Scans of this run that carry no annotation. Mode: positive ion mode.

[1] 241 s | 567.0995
{80.061|13.7;87.048|29.0;89.065|94.1;91.941|7.0;102.072|32.8;117.099|7.4;124.083|32.4;131.074|10.0;133.090|100.0;134.086|6.2;146.097|20.7;155.101|19.5;166.094|12.3;175.098|15.4;177.116|75.2;178.114|9.3;188.108|8.0;199.127|13.4;210.118|6.9;221.142|36.9;243.156|6.3;265.150|6.3;411.223|10.3;471.018|6.2;509.199|6.3;527.181|9.2;545.218|10.4;564.061|7.5}

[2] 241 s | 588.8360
{80.060|19.4;87.050|12.3;89.065|45.8;102.071|13.8;124.082|9.6;133.090|66.8;144.080|27.2;155.103|12.2;166.093|43.2;177.116|58.5;188.107|36.3;199.129|10.2;210.123|15.1;221.143|33.8;232.134|19.6;235.795|10.3;254.150|11.4;265.143|11.4;265.169|11.8;343.166|100.0;344.174|21.0;464.226|10.9;466.235|10.1;467.239|12.7;482.257|10.8;586.320|9.2;587.326|24.0;588.832|49.0}

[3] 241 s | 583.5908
{80.061|29.2;87.050|18.6;89.065|100.0;102.075|19.3;124.086|44.6;133.090|93.4;144.086|10.3;146.094|16.6;155.103|16.9;166.094|49.2;168.113|12.5;175.097|23.7;177.114|54.6;188.107|57.6;190.124|11.6;199.128|26.5;210.121|27.1;219.128|14.6;221.141|39.9;223.155|9.2;232.135|21.7;235.795|16.8;243.122|14.2;243.157|10.7;251.080|13.9;254.147|13.3;309.187|8.3;437.242|10.5}

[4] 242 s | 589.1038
{80.060|16.6;87.050|11.2;89.066|76.5;102.073|28.3;117.097|8.8;124.085|39.5;131.075|6.6;133.090|100.0;134.094|9.2;144.081|11.2;146.100|31.7;155.103|34.9;164.113|6.5;166.092|16.7;168.111|11.0;175.098|7.2;177.115|80.2;188.107|9.1;190.123|6.4;199.128|19.7;210.120|8.0;221.142|26.8;243.154|7.7;265.169|6.8;343.165|31.7;344.171|8.8;466.229|6.9;587.319|7.2}

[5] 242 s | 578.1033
{80.061|33.1;87.050|16.8;89.064|73.3;102.072|26.2;111.077|5.8;117.095|9.5;124.085|46.5;133.090|77.4;134.093|12.1;137.066|4.7;144.084|18.2;146.098|31.3;155.102|18.4;159.103|5.0;166.092|9.3;168.110|8.4;177.116|100.0;188.106|9.2;190.125|10.9;199.129|39.9;219.122|11.1;221.146|28.6;234.161|7.5;243.154|14.3;265.166|13.3;283.177|9.1;309.189|9.6;371.225|7.3}

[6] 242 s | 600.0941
{80.060|26.8;87.048|10.5;89.065|91.5;102.074|16.7;117.095|13.7;124.086|26.2;133.090|100.0;144.081|23.4;146.099|44.2;155.105|12.7;166.094|20.4;177.116|69.0;188.105|21.5;190.122|12.0;191.795|11.5;199.133|19.4;207.055|12.0;210.119|17.4;221.143|19.0;232.129|14.5;233.074|12.6;243.150|10.3;251.079|14.3;254.147|16.6;265.168|13.5;299.142|10.9;598.334|20.8;600.087|65.0}

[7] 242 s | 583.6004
{80.061|36.7;89.065|91.2;90.069|17.2;102.074|10.0;124.087|61.2;131.076|11.1;133.090|100.0;134.094|13.5;137.074|13.2;146.096|22.0;155.102|32.7;159.120|10.4;166.092|29.5;168.114|15.8;174.074|15.1;177.092|11.1;177.115|81.4;188.106|29.0;199.123|21.4;207.060|9.5;221.140|21.6;243.151|10.7;244.143|10.7;263.143|9.5;349.180|12.1;409.190|11.4;462.186|10.7;558.011|9.7}

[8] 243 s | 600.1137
{80.061|17.1;87.049|12.3;89.065|72.9;102.073|25.2;113.066|4.2;117.096|10.8;124.084|39.1;131.075|7.2;133.090|100.0;134.092|5.9;144.081|6.2;146.098|20.3;155.103|32.5;166.093|11.0;168.110|21.3;177.116|66.7;188.108|6.0;190.123|6.9;199.129|23.1;221.141|31.8;232.132|4.9;233.792|5.4;243.154|10.0;254.144|4.8;265.166|14.0;298.173|4.9;309.185|8.9;598.580|4.8}

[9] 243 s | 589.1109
{80.061|14.0;87.050|18.0;89.065|98.0;90.066|7.4;102.073|23.7;124.085|35.0;131.075|7.5;133.090|100.0;146.099|23.5;155.104|25.3;166.096|14.1;168.110|29.3;177.114|66.5;199.131|27.5;212.141|7.8;221.144|32.0;235.798|8.3;239.154|9.2;243.150|14.5;343.167|81.9;344.170|18.4;406.211|13.9;421.245|7.8;464.215|9.0;465.226|12.4;466.238|19.4;586.045|11.6;587.291|8.9}

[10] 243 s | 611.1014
{87.049|12.0;89.065|100.0;102.072|23.5;124.085|12.7;131.076|9.2;133.091|80.1;146.099|18.8;155.102|11.1;159.103|7.0;166.094|21.4;168.115|7.4;175.099|8.6;177.117|42.0;188.106|8.2;199.124|12.6;210.118|10.8;221.139|21.7;232.137|5.7;236.132|6.1;243.148|8.5;254.144|11.6;265.147|5.6;265.171|9.2;283.181|8.5;375.216|5.4;609.334|5.9;609.590|21.9;611.095|33.7}

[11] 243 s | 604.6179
{80.061|34.8;87.050|14.7;89.065|74.4;102.073|33.5;107.073|7.8;124.085|21.5;133.089|100.0;144.078|19.8;146.097|26.5;152.064|12.5;155.101|15.0;166.095|21.4;175.094|10.6;177.114|80.8;178.119|11.6;188.106|24.4;189.049|8.6;191.771|11.3;196.088|8.4;199.129|37.9;221.141|25.3;232.131|17.3;254.146|12.0;265.162|13.7;276.160|10.7;283.179|8.1;375.205|8.8;437.231|8.6}

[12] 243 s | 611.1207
{80.061|17.4;87.050|13.1;89.066|91.8;102.073|12.1;113.064|4.4;117.095|13.4;124.086|34.2;131.075|12.0;133.090|100.0;144.080|5.3;146.098|23.4;155.103|30.2;166.095|7.3;168.111|15.3;175.096|5.6;177.116|65.2;178.119|6.1;188.106|7.9;190.125|7.5;199.129|28.6;210.120|5.4;212.136|4.1;221.142|32.8;232.133|7.0;243.156|13.9;265.168|7.9;309.191|5.5;609.329|4.5}

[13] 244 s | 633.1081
{89.065|79.2;102.074|8.7;117.096|12.7;131.070|8.4;133.091|84.0;144.083|37.1;146.098|11.3;155.103|9.5;166.096|46.2;175.089|8.8;177.117|70.2;188.105|17.2;210.124|23.4;221.139|22.5;232.134|13.1;235.797|11.3;243.154|11.7;251.083|15.5;254.143|11.2;276.159|8.7;278.169|8.6;615.352|8.1;626.104|8.4;627.873|8.8;630.600|9.4;631.352|14.1;631.607|53.7;633.110|100.0}

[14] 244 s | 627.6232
{80.062|10.2;87.049|24.5;89.065|79.6;102.073|21.9;124.086|40.2;131.076|12.9;133.090|100.0;134.095|8.9;144.082|12.6;146.100|17.9;155.104|27.7;166.096|31.2;168.110|15.6;177.115|59.1;188.106|31.2;190.124|7.4;193.118|6.1;199.128|18.0;210.120|23.4;221.141|26.4;232.134|17.8;243.153|18.7;265.164|10.3;276.162|6.6;309.192|7.2;393.211|7.4;624.030|45.9;625.037|15.2}

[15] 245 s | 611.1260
{80.059|12.1;87.049|39.7;89.065|100.0;102.074|46.2;113.064|8.0;115.079|6.1;117.095|14.1;124.086|43.7;133.091|65.3;146.098|16.5;155.102|32.0;159.107|6.2;166.088|9.2;168.113|9.3;175.100|9.8;177.115|66.0;188.105|9.7;199.126|20.2;210.119|8.1;212.138|6.0;219.115|6.7;221.142|31.4;243.154|21.4;265.169|13.1;280.170|7.5;309.192|7.3;459.274|7.0;609.581|7.6}

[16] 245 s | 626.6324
{89.065|9.4;102.073|6.6;124.085|3.0;133.090|13.2;146.097|2.7;166.093|2.5;168.107|2.5;177.116|6.1;188.108|4.3;199.130|3.2;221.144|4.2;243.154|3.0;243.943|3.8;245.940|4.8;247.933|5.6;267.948|3.1;269.939|2.7;287.947|2.6;290.930|2.4;331.954|3.1;413.981|2.6;476.992|3.2;478.994|2.6;541.010|7.6;542.015|2.6;623.031|100.0;624.035|28.4;625.038|4.2}

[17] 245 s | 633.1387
{80.061|14.4;87.050|19.6;89.066|86.2;102.073|16.7;107.075|4.9;117.095|9.1;124.086|38.1;131.079|4.3;133.092|100.0;144.080|6.8;146.099|23.0;155.103|18.5;166.094|8.6;168.111|15.1;175.102|8.0;177.116|56.3;178.120|6.3;188.106|5.4;190.125|7.4;199.129|30.3;210.120|5.3;219.127|4.1;221.142|32.3;243.155|22.3;265.166|13.7;309.195|7.4;327.202|4.1;631.614|6.6}

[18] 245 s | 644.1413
{80.061|17.1;87.049|19.2;89.066|89.6;102.073|29.8;107.076|6.3;117.094|8.8;124.086|41.2;131.075|11.4;133.091|100.0;144.081|22.3;146.099|21.4;155.103|27.3;166.095|8.7;168.112|9.9;177.117|85.8;178.122|9.0;188.107|14.6;190.124|7.2;199.132|30.2;207.059|6.8;210.122|11.4;219.123|8.5;221.140|35.0;232.132|8.1;235.793|8.8;243.156|12.1;265.171|16.5;353.200|6.3}

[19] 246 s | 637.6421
{80.063|10.4;87.051|14.1;89.065|58.9;102.074|56.9;111.080|14.6;124.086|35.3;131.077|18.1;133.091|100.0;134.098|9.7;144.076|12.3;155.105|30.3;166.093|26.4;175.100|17.7;177.115|27.2;178.119|12.4;188.094|9.9;188.109|13.5;199.128|40.0;210.121|17.9;221.139|31.0;232.134|27.4;233.073|9.4;243.150|14.8;248.892|9.5;276.158|13.5;301.845|11.2;437.231|11.1;559.315|12.3}

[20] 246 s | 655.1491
{80.061|19.4;87.051|13.7;89.066|85.2;102.074|21.6;117.096|12.1;124.087|45.4;131.074|4.5;133.091|100.0;144.084|4.5;146.101|22.1;155.106|26.0;164.108|4.7;166.095|6.9;168.112|12.4;177.117|69.1;188.105|10.9;199.131|22.9;210.120|5.3;219.130|4.4;221.144|42.0;232.137|5.1;243.158|17.7;254.147|5.0;265.168|7.1;327.200|5.1;353.225|3.6;635.395|3.7;653.626|5.9}

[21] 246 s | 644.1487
{80.063|18.2;87.051|11.2;89.066|85.3;102.074|14.2;113.067|4.1;124.087|35.9;131.073|4.1;133.092|100.0;146.099|24.0;155.105|13.5;157.092|4.5;164.109|5.8;168.111|7.3;175.101|8.5;177.118|67.7;190.125|5.3;199.131|40.2;210.117|5.5;212.136|5.2;221.144|21.8;243.156|18.7;254.150|5.2;265.168|14.3;441.264|4.8;602.027|5.3;641.016|4.4;641.121|5.1;642.605|4.5}

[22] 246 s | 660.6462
{80.063|13.9;87.049|14.7;89.066|100.0;102.074|16.1;117.099|11.1;124.087|25.7;131.078|7.5;133.091|90.2;134.095|5.9;146.101|21.3;155.101|10.6;164.109|5.8;166.095|27.4;168.113|8.3;177.117|58.0;188.110|7.0;190.129|8.1;199.099|7.2;199.130|21.8;210.120|19.8;221.144|31.3;232.132|7.8;233.794|6.2;243.153|9.0;254.149|10.1;265.167|17.1;287.180|11.0;298.178|8.9}

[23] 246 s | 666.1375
{80.060|8.4;87.051|19.5;89.066|73.6;102.075|24.1;117.097|11.4;124.086|22.1;131.076|9.7;133.091|100.0;144.082|18.4;146.099|14.6;155.103|26.9;166.095|21.2;168.111|8.3;175.100|7.6;177.118|79.5;188.108|18.7;190.128|9.9;199.130|28.0;210.122|13.6;221.143|31.4;222.147|6.5;243.158|16.9;254.147|9.0;265.164|7.4;287.177|6.7;353.221|9.5;664.634|11.6;666.131|48.9}

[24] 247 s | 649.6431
{80.061|34.3;87.049|20.3;89.067|97.5;102.074|30.9;111.081|10.7;117.096|16.1;124.086|34.2;131.075|10.7;133.091|100.0;143.071|10.0;146.100|31.2;155.104|13.9;166.093|34.6;168.117|14.7;177.117|61.2;188.110|38.5;199.128|26.3;221.143|42.4;222.154|10.5;227.109|9.6;232.138|9.7;243.156|14.1;277.104|9.3;287.178|12.7;320.188|9.0;393.218|8.2;637.369|9.3;648.115|8.3}

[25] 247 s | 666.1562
{80.062|15.1;87.050|18.6;89.066|97.4;102.073|31.3;117.096|13.0;124.086|23.8;131.076|7.2;133.091|100.0;144.082|7.9;146.100|29.2;155.104|31.1;164.111|5.3;166.094|10.7;168.111|21.9;175.098|7.3;177.117|97.2;178.120|7.2;188.107|10.2;190.121|8.5;199.129|28.0;210.121|6.3;221.143|69.8;232.134|6.0;243.154|26.2;265.170|23.1;309.194|7.5;353.218|5.6;664.631|8.6}

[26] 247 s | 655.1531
{80.062|10.4;87.051|15.6;89.065|66.6;102.074|10.6;117.097|6.6;124.086|36.9;131.073|8.4;133.091|100.0;146.100|17.8;155.103|26.3;159.105|4.3;166.089|4.9;168.110|12.8;175.098|5.9;177.116|37.5;178.121|5.0;188.107|7.2;190.123|6.7;199.129|27.2;210.118|6.2;221.142|25.6;235.828|5.3;239.159|5.0;243.154|14.4;265.168|12.8;309.199|4.6;359.219|4.3;653.624|4.8}

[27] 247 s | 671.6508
{80.061|18.0;87.050|16.3;89.065|73.7;90.069|10.9;102.074|22.0;117.097|9.8;124.086|22.9;131.077|11.8;133.091|100.0;144.082|34.6;146.099|13.2;155.104|28.4;166.094|22.9;175.101|9.1;177.117|60.9;178.124|9.4;188.108|31.8;199.131|10.1;210.119|31.8;219.126|11.1;221.141|32.6;232.138|9.6;243.152|17.3;251.083|7.9;254.143|15.7;265.172|15.0;287.146|7.5;669.891|8.0}

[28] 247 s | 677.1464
{80.061|23.4;87.049|15.5;89.066|81.3;102.073|20.6;113.066|6.4;117.096|14.3;124.085|29.8;133.091|87.1;144.082|15.6;146.099|29.9;155.104|30.0;166.093|11.0;168.111|6.5;175.099|7.1;177.117|100.0;178.117|6.2;190.124|7.0;199.129|27.0;210.119|11.6;219.121|7.1;221.142|42.2;243.155|10.5;265.168|17.8;287.178|8.2;309.192|7.0;675.386|7.9;675.633|14.3;677.139|29.4}

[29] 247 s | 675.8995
{80.061|22.7;87.049|15.5;89.065|94.8;90.068|7.9;102.074|34.1;117.094|14.9;124.086|35.9;131.077|7.4;133.091|100.0;134.094|7.3;144.082|7.4;146.099|27.6;155.102|32.5;166.095|7.2;168.110|19.1;175.098|16.3;177.115|86.2;178.119|9.1;188.106|13.1;190.124|8.9;199.129|27.1;212.138|9.0;219.119|7.4;221.143|38.5;232.131|8.5;243.154|14.1;265.166|13.4;675.895|6.8}

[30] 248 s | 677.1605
{80.060|17.7;87.050|15.8;89.065|81.4;102.073|26.1;117.096|8.9;124.084|27.5;131.075|7.7;133.090|100.0;134.095|8.8;146.099|31.4;155.103|21.1;164.109|5.5;166.091|7.0;168.111|18.5;175.098|9.3;177.115|84.8;178.118|6.2;190.123|7.3;199.128|29.2;201.116|4.9;210.119|6.9;219.125|6.2;221.141|50.1;243.153|18.0;265.166|9.4;287.175|5.2;309.189|5.6;675.631|4.8}

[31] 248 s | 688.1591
{80.062|13.0;87.050|18.8;89.065|77.7;102.073|33.2;117.096|15.2;124.085|27.4;131.073|6.7;133.090|100.0;134.093|8.3;144.082|8.6;146.099|26.1;155.103|22.3;164.112|6.8;166.092|12.4;168.111|15.3;175.100|12.8;177.117|80.2;188.103|8.7;190.125|12.1;199.129|30.2;212.139|7.5;219.120|6.1;221.143|46.7;243.153|12.6;254.146|6.2;265.165|19.0;287.174|10.1;309.191|6.5}

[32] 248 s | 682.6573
{80.060|9.2;87.050|23.3;89.066|76.5;102.073|14.2;117.095|7.6;124.084|17.1;131.074|8.8;133.090|100.0;137.069|6.4;144.082|23.3;146.099|26.4;155.105|16.7;166.093|11.5;168.113|6.5;177.116|49.3;188.109|12.7;199.126|7.8;207.054|6.1;208.125|5.9;210.118|13.9;212.140|5.7;221.143|37.1;232.134|11.8;243.148|11.7;254.147|16.4;265.171|11.0;276.155|8.7;419.234|6.3}

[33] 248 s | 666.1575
{80.060|28.9;87.048|17.2;89.066|86.9;102.072|20.3;117.097|19.8;124.084|25.9;131.076|5.6;133.090|100.0;134.093|11.4;146.098|17.6;155.103|18.4;164.110|5.7;166.094|6.0;168.111|14.6;175.099|8.0;177.115|90.1;186.119|8.9;190.124|18.4;199.131|15.8;219.114|6.4;221.143|36.2;222.146|6.0;232.133|10.9;234.151|5.7;243.152|24.7;265.170|7.2;283.180|5.8;657.372|6.1}

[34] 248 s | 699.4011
{80.061|13.7;87.049|15.0;89.065|99.4;102.072|20.1;117.094|15.3;124.086|15.9;131.075|12.6;133.090|100.0;144.081|8.2;146.099|16.4;155.104|23.1;166.093|26.4;168.109|10.2;175.097|10.6;177.116|62.3;188.107|18.1;199.126|27.2;210.119|8.1;219.119|10.3;221.141|33.5;232.133|14.9;243.155|17.9;265.166|11.3;276.161|8.4;309.189|9.2;697.651|13.7;697.885|12.8;699.402|55.3}

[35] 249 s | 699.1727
{80.061|9.1;87.050|15.0;89.066|84.2;102.073|14.1;117.096|10.7;124.086|28.7;131.072|6.1;133.090|100.0;134.092|5.8;144.082|8.1;146.098|24.8;155.103|15.7;166.093|6.2;168.111|14.9;175.101|7.8;177.115|58.7;178.117|5.6;188.107|9.4;190.124|10.7;199.129|22.4;210.121|6.8;212.137|6.1;221.141|38.7;232.132|5.5;243.153|20.6;265.167|14.3;309.191|6.1;697.645|5.8}

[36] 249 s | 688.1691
{80.061|6.5;87.050|25.7;89.065|83.4;102.072|28.9;117.095|11.7;124.086|27.3;131.075|5.7;133.090|100.0;134.094|4.7;144.083|5.7;146.097|23.4;155.103|28.7;159.107|5.9;168.109|10.2;175.100|8.7;177.116|81.9;178.115|4.6;190.124|12.5;199.130|20.3;210.119|6.0;219.128|7.0;221.142|54.9;243.157|25.1;254.141|6.1;265.166|17.0;287.183|5.0;309.190|6.4;353.215|4.5}

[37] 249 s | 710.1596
{80.061|13.9;87.049|16.8;89.065|80.9;102.072|23.6;117.096|10.3;124.087|18.6;131.073|13.2;133.090|100.0;134.095|8.1;144.083|11.2;146.097|18.0;155.102|15.4;166.093|27.8;168.110|7.8;177.115|57.9;188.106|11.9;190.124|9.1;199.129|25.8;210.119|16.5;221.142|38.9;232.137|8.9;243.154|27.0;265.165|17.7;276.158|8.1;287.179|8.0;309.177|9.1;708.650|19.5;710.154|56.9}

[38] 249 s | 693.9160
{80.060|15.4;87.049|19.7;89.065|75.4;102.073|16.8;113.066|10.0;117.096|13.0;124.086|21.7;133.090|100.0;144.085|9.7;146.100|13.8;155.100|13.6;161.122|9.4;166.093|15.7;168.113|15.5;177.113|53.7;188.106|15.2;190.125|11.8;199.128|16.9;210.119|10.2;213.790|9.5;221.142|25.8;232.130|18.9;243.153|22.6;254.147|11.7;265.167|13.5;279.820|8.3;298.169|7.6;309.193|11.9}

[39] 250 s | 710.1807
{80.060|13.3;87.050|16.2;89.065|71.6;102.073|12.7;117.095|11.6;124.085|27.5;131.074|6.4;133.090|100.0;134.094|5.1;144.083|5.2;146.098|19.5;155.103|17.6;166.093|5.9;168.111|15.8;175.100|6.7;177.116|73.7;178.119|6.5;190.124|12.5;199.128|34.3;212.137|5.4;219.121|5.0;221.142|42.9;243.154|16.4;265.166|18.0;283.179|4.7;287.182|4.9;309.191|7.4;708.649|6.4}

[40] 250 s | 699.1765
{80.060|12.3;87.049|14.7;89.065|79.6;90.067|5.5;102.073|24.6;113.065|5.2;117.096|17.0;124.085|30.5;131.074|7.3;133.090|100.0;144.082|6.1;146.098|23.1;155.101|19.8;168.112|15.0;177.115|67.9;178.118|7.2;188.106|6.3;190.124|12.6;199.129|22.0;212.139|5.3;219.126|6.8;221.141|27.2;243.153|13.7;254.141|5.6;265.165|11.5;277.095|5.0;287.180|5.7;415.253|5.3}

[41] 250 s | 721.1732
{80.061|8.5;87.050|23.0;89.065|68.9;102.073|15.1;113.065|6.2;117.095|9.0;124.086|29.5;131.075|8.6;133.090|100.0;134.093|5.9;144.082|9.0;146.098|21.3;155.105|22.0;159.105|6.4;166.094|11.2;168.108|8.1;177.115|68.8;188.107|12.7;190.124|8.6;199.128|25.8;210.118|9.1;219.121|6.9;221.142|38.7;232.130|8.6;243.156|13.8;265.167|15.5;719.405|6.1;719.665|9.3}

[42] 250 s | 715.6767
{80.059|9.1;87.049|18.4;89.066|70.9;102.072|21.4;117.095|6.9;124.086|14.4;133.091|100.0;134.093|7.6;144.079|17.7;146.098|23.7;155.104|12.6;166.093|12.9;168.113|7.0;177.116|47.9;178.125|6.5;188.107|20.5;190.123|9.2;199.131|6.5;210.118|13.3;221.140|25.2;232.133|16.6;243.156|13.5;254.147|13.3;257.818|9.9;265.164|9.2;276.157|7.6;309.195|9.9;715.668|5.6}

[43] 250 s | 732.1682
{80.061|11.2;87.049|16.7;89.065|94.5;102.073|31.0;124.083|25.5;131.074|10.9;133.091|94.9;144.083|20.7;146.098|21.0;155.101|10.3;166.093|18.5;168.111|11.6;175.100|14.0;177.116|72.7;188.107|13.0;199.130|13.8;207.057|10.8;221.141|33.9;232.132|14.1;233.072|9.1;243.156|11.2;251.083|8.8;254.149|10.7;265.166|18.5;277.819|10.3;726.924|9.5;729.410|10.4;732.166|100.0}

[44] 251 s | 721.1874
{80.060|9.2;87.050|15.2;89.065|78.2;102.073|22.6;113.064|5.4;117.095|10.1;124.086|19.9;131.074|8.6;133.090|100.0;134.095|10.1;144.082|6.3;146.098|23.4;155.103|26.5;164.108|5.0;168.109|16.8;175.101|13.1;177.116|90.3;178.119|7.7;188.109|5.3;190.125|13.1;199.129|28.0;210.122|5.9;212.138|6.5;221.141|41.7;234.152|6.7;243.155|19.4;265.170|16.1;309.193|7.7}

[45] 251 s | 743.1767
{80.061|9.6;87.050|11.6;89.065|83.1;102.073|12.9;117.096|8.6;124.088|17.8;133.090|100.0;144.082|13.3;146.099|7.9;155.106|11.5;166.097|12.4;168.113|11.0;175.099|7.3;177.115|65.5;188.109|10.8;190.128|6.6;199.128|16.4;207.056|6.7;210.117|8.0;221.140|28.2;243.158|20.2;251.082|9.9;254.147|9.6;265.167|13.8;276.158|6.4;287.179|8.1;741.419|8.8;743.173|53.8}

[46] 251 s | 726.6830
{80.061|16.9;87.050|14.9;89.065|95.4;102.073|24.8;117.097|10.5;124.085|17.4;131.068|8.4;133.091|100.0;134.094|6.6;144.081|16.2;146.099|16.5;155.103|12.9;166.092|11.7;168.111|15.3;175.098|10.9;177.116|62.1;188.106|11.5;190.124|12.1;199.131|20.2;210.118|14.9;221.140|46.3;232.135|21.2;251.083|6.0;254.147|7.4;265.165|9.4;309.177|11.6;331.192|9.4;701.393|6.8}

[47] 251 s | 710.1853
{80.061|7.6;87.049|22.4;89.065|88.7;90.069|5.6;102.072|21.2;117.094|9.1;124.086|39.7;131.075|8.8;133.091|100.0;134.094|5.4;146.095|9.9;155.102|18.8;166.095|8.0;168.113|22.1;175.096|8.2;177.117|81.9;188.108|7.7;190.125|8.5;199.130|30.1;210.119|10.3;221.138|21.7;239.151|10.1;243.157|13.6;265.169|13.9;287.184|6.1;309.198|6.3;371.230|5.3;617.157|6.2}

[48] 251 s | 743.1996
{80.060|9.7;87.049|21.5;89.065|76.6;90.068|4.7;102.073|18.2;117.095|11.8;124.085|22.6;131.074|11.4;133.090|100.0;134.095|7.6;146.098|18.9;155.104|27.4;166.095|7.1;168.111|14.8;175.098|9.4;177.116|75.4;188.107|8.0;190.124|14.8;199.128|27.3;212.136|5.1;219.124|6.4;221.141|45.6;243.154|24.0;265.167|20.6;283.179|5.1;287.180|5.9;309.189|9.5;741.677|5.8}

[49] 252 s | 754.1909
{80.061|10.3;87.050|22.5;89.065|72.2;102.073|17.3;117.096|13.1;124.085|18.8;131.073|12.0;133.090|100.0;134.093|7.3;144.080|7.5;146.098|26.1;155.104|10.4;168.110|17.8;175.097|6.9;177.116|76.3;178.120|5.9;188.106|10.2;190.123|8.8;199.129|30.7;210.120|9.6;212.133|6.5;221.142|35.3;234.151|6.3;243.155|18.8;265.166|22.3;287.179|9.1;309.198|6.9;752.688|13.8}

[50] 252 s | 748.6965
{80.060|14.6;87.051|16.5;89.065|77.0;102.072|15.1;113.064|6.9;117.094|7.8;124.086|17.4;133.090|100.0;144.081|12.5;146.098|21.2;155.105|15.9;166.094|13.3;168.113|8.2;175.102|10.6;177.117|51.5;199.126|6.6;210.120|8.3;212.138|7.8;219.122|6.3;221.142|29.2;243.155|12.6;254.148|13.6;265.166|10.4;283.182|6.2;287.178|7.5;298.171|11.2;309.185|8.6;331.172|9.3}

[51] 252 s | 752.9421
{80.061|4.9;87.050|12.9;89.065|82.8;90.070|5.9;102.073|26.8;117.096|15.5;124.085|14.2;131.075|9.2;133.090|100.0;134.095|7.2;144.080|5.1;146.098|16.0;155.103|16.2;168.114|10.9;175.098|6.4;177.116|70.5;178.118|5.0;188.106|6.1;190.123|13.4;199.128|12.5;212.137|9.0;221.141|41.7;232.131|4.2;243.156|13.6;265.169|15.7;309.192|10.2;353.215|5.5;752.940|8.0}

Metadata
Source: Homo sapiens
Mass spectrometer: impact
Study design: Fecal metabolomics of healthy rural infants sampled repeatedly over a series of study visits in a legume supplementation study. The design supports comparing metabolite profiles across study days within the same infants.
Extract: ethanol-water (9:1)
Material: feces
Clinical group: healthy
Method: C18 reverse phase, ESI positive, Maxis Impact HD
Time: day 18
Data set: Malawi Legume Study
Repository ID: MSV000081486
